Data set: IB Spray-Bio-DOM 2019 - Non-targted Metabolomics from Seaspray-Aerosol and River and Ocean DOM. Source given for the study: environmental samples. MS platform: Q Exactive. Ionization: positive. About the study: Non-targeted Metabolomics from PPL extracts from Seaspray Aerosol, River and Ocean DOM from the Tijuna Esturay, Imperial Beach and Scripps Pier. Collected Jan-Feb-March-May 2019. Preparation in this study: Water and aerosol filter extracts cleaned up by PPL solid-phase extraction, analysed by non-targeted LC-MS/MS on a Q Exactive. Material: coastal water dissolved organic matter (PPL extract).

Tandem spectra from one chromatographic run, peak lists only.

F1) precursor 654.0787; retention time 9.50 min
199.112:100 171.117:92 81.070:92 131.086:90 157.101:89 109.065:84 117.070:83 105.070:83 79.054:82 137.060:81 97.065:77 119.086:73 145.101:72 129.070:68 185.097:67 181.101:64 91.054:62 93.070:62 143.086:61 187.112:61 107.086:59 217.122:59 169.102:57 95.086:55 101.060:48 175.112:48 135.080:48 147.081:47 133.101:46 159.117:45 231.138:45 95.049:44 129.055:43 173.096:41 189.128:41 155.085:39

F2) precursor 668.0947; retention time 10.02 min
157.101:100 199.112:99 184.074:88 171.117:83 131.086:81 145.101:79 79.055:75 137.060:75 105.070:75 97.065:71 129.070:65 81.070:65 117.070:62 119.086:62 109.065:61 187.112:60 93.070:59 217.123:58 107.086:57 91.054:57 185.096:51 155.086:50 181.102:50 143.086:49 169.102:47 121.065:46 135.081:46 173.096:45 107.049:45 95.049:44 189.128:42 133.102:41 175.112:38 147.081:38 205.123:38 224.978:34

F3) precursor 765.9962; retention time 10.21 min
131.086:100 313.217:97 129.070:88 143.086:88 169.101:82 145.101:79 93.070:77 81.070:76 171.117:75 117.070:74 105.070:71 91.054:71 107.086:71 157.101:71 119.086:71 281.191:70 263.180:68 197.133:68 183.117:67 185.133:60 133.101:59 95.086:58 149.096:51 79.054:51 121.101:50 331.227:46 135.080:43 159.117:43 173.133:43 155.085:43 239.180:42 147.117:41 279.175:41 211.148:40 237.164:39 173.096:38

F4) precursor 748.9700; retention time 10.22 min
131.086:100 143.086:92 129.070:92 145.101:87 107.086:86 171.117:84 117.070:83 119.086:82 105.070:81 169.101:80 93.070:78 157.101:78 91.054:76 183.117:66 81.070:66 185.133:64 79.054:60 313.217:57 133.101:57 197.133:54 155.086:50 95.086:49 159.117:49 149.096:49 135.081:44 281.190:43 147.117:43 141.070:43 173.133:43 195.117:41 121.101:39 239.180:37 263.181:35 237.164:35 199.112:34 199.148:33

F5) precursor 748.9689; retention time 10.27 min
131.086:100 129.070:97 117.070:87 145.101:85 143.086:84 93.070:83 171.117:81 105.070:78 119.086:75 169.101:71 91.054:70 157.101:68 197.133:67 313.217:66 107.086:65 81.070:65 281.190:61 95.086:59 183.117:57 185.133:57 79.054:57 133.101:57 155.086:56 159.117:47 181.101:47 263.180:45 279.175:43 173.133:42 149.096:42 195.117:42 141.070:41 121.101:38 211.148:38 239.180:36 135.080:36 199.149:36

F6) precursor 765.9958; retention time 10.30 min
131.086:100 313.217:99 143.086:86 105.070:81 145.101:81 129.070:80 281.190:77 93.070:76 171.117:75 169.101:73 117.070:71 119.086:71 263.180:70 107.086:69 81.070:67 183.117:66 91.054:65 133.101:62 157.101:62 197.133:56 95.086:55 79.054:54 185.133:54 279.175:46 121.101:44 149.096:44 159.117:43 155.086:43 331.227:39 173.133:37 147.117:36 135.081:36 199.148:36 239.180:36 195.117:34 199.112:34

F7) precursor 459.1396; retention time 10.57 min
81.070:100 131.086:96 133.101:93 93.070:85 107.086:84 95.086:78 119.086:78 145.101:76 105.070:71 171.117:68 91.054:66 121.101:61 109.101:57 159.117:57 147.117:57 117.070:57 163.148:56 109.065:55 459.140:55 173.133:54 185.133:54 157.102:54 79.054:50 129.070:48 197.133:48 143.086:48 281.190:47 123.081:45 149.096:44 187.149:44 137.060:43 135.081:39 95.049:38 169.101:37 313.216:36 135.117:35

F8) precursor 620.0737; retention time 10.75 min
145.101:100 131.086:92 158.082:85 105.070:80 101.060:75 119.086:69 185.133:65 133.101:64 183.117:60 129.055:59 171.117:59 95.085:59 184.074:58 159.117:58 218.103:57 143.086:56 169.101:56 93.070:55 91.054:55 109.065:53 157.101:52 107.086:51 117.070:51 129.070:49 79.054:43 81.070:41 109.101:39 197.133:37 211.149:37 173.132:37 187.149:36 311.200:36 121.102:35 125.060:35 97.065:34 123.080:34

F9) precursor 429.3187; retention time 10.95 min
429.319:100 109.101:18 95.086:17 121.101:14 81.070:13 109.065:13 107.086:13 85.029:12 411.248:12 133.102:10 123.080:10 119.086:10 93.070:9 147.117:9 159.117:9 105.070:8 145.101:8 135.117:8 163.112:7 149.096:7 123.117:7 161.133:7 173.133:7 135.081:7 173.096:7 137.096:6 83.086:6 149.132:6 157.102:6 185.133:6 85.065:6 161.096:6 95.049:6 397.238:6 131.085:5 171.117:5

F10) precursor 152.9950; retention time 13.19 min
89.002:100 111.968:83 112.018:68 98.007:45 129.979:40 117.960:28 100.014:22 135.970:18 88.952:18 88.004:16 152.995:11 140.976:10 101.011:10 111.020:7 79.997:6 118.967:6 115.964:5 106.963:5 97.010:5 111.080:4 93.070:3 107.086:3 121.023:2 111.044:2 133.974:2 109.019:2 138.980:2 107.012:2 125.060:2 113.964:2 130.016:2 135.080:1 141.983:1 110.016:1 91.009:1

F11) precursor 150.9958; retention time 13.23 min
87.004:100 113.964:62 131.974:32 110.020:31 77.999:24 99.014:3 96.009:3 90.948:1 128.019:1
